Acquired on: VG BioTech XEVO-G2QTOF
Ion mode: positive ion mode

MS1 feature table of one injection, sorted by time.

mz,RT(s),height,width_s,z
310.086,72,2.8e2,1,-
177.040,73,3.7e2,3,-
189.039,73,2.9e2,1,-
133.060,74,2.7e2,5,-
175.024,74,5.7e2,5,-
158.962,74,4.6e2,1,-
157.013,74,2.9e2,2,-
129.018,74,2.8e2,1,-
230.992,74,2.7e2,1,-
162.021,75,2.8e2,1,-
131.034,75,5.5e2,1,-
310.091,75,3.6e2,1,-
157.015,75,3.1e2,1,-
256.081,76,3.0e2,2,-
263.088,76,5.3e2,8,-
309.098,76,6.3e2,1,-
158.960,76,5.2e2,2,-
124.039,76,3.2e2,3,-
175.023,77,4.1e2,0,-
310.095,77,3.4e2,2,-
196.046,78,3.7e2,1,-
309.089,78,4.8e2,1,-
250.015,78,2.9e2,2,-
309.094,78,5.4e2,2,-
189.038,78,2.8e2,1,-
196.045,79,4.3e2,2,-
310.097,79,3.1e2,1,-
196.045,80,3.4e2,1,-
186.959,80,2.6e2,1,-
358.102,80,2.7e2,1,-
233.062,81,2.8e2,1,-
130.049,81,5.1e2,5,-
147.077,81,3.2e2,1,-
196.069,82,3.7e2,0,-
186.957,82,3.7e2,1,-
382.042,82,2.7e2,0,-
196.064,83,5.5e2,1,-
160.059,83,3.4e2,1,-
118.031,83,5.2e2,2,-
382.035,83,3.1e2,2,-
118.034,84,4.8e2,2,-
309.097,84,5.2e2,1,-
348.071,84,4.7e2,2,-
358.099,84,3.1e2,1,-
310.090,84,4.3e2,2,-
233.061,85,3.0e2,1,-
196.063,85,5.8e2,2,-
344.080,85,2.9e2,1,-
175.124,85,2.6e2,1,-
124.039,85,2.7e2,2,-
130.052,85,3.1e2,0,-
196.048,86,4.7e2,1,-
116.069,86,2.7e2,1,-
196.068,86,3.4e2,1,-
196.045,87,6.3e2,1,1
251.067,87,2.8e2,2,-
263.088,87,2.8e2,3,-
186.959,88,2.7e2,3,-
130.049,88,4.2e2,4,-
186.956,88,3.0e2,1,-
196.062,88,5.6e2,2,-
147.077,89,3.0e2,1,-
150.058,89,6.4e2,5,-
196.048,89,4.3e2,1,-
133.032,89,4.5e2,2,-
291.068,90,2.7e2,1,-
251.071,90,4.8e2,2,-
196.044,90,3.8e2,1,-
196.067,90,3.5e2,2,-
186.958,91,4.2e2,1,-
130.050,91,4.6e2,1,-
133.061,91,2.7e2,1,-
615.179,91,3.8e2,2,-
346.048,92,2.8e2,2,-
180.052,92,2.6e2,2,-
340.082,92,4.4e2,3,-
128.952,92,2.8e2,1,-
291.070,92,2.8e2,1,-
346.044,93,3.1e2,1,-
251.070,93,4.8e2,2,-
245.058,93,3.3e2,3,-
615.175,94,3.8e2,2,-
186.957,94,4.2e2,1,-
340.086,95,3.0e2,1,-
175.119,95,5.8e2,5,-
251.073,95,2.9e2,1,-
113.963,95,2.8e2,2,-
340.081,95,3.5e2,1,-
196.046,95,5.3e2,4,1
233.065,95,4.0e2,1,-
233.058,96,5.5e2,2,-
358.099,96,2.8e2,1,-
482.110,97,2.9e2,2,-
310.087,97,5.1e2,2,-
196.064,98,2.8e2,2,-
130.050,99,3.4e2,2,-
358.100,99,2.6e2,1,-
196.065,101,3.7e2,0,-
130.050,102,3.2e2,1,-
175.122,103,3.0e2,1,-
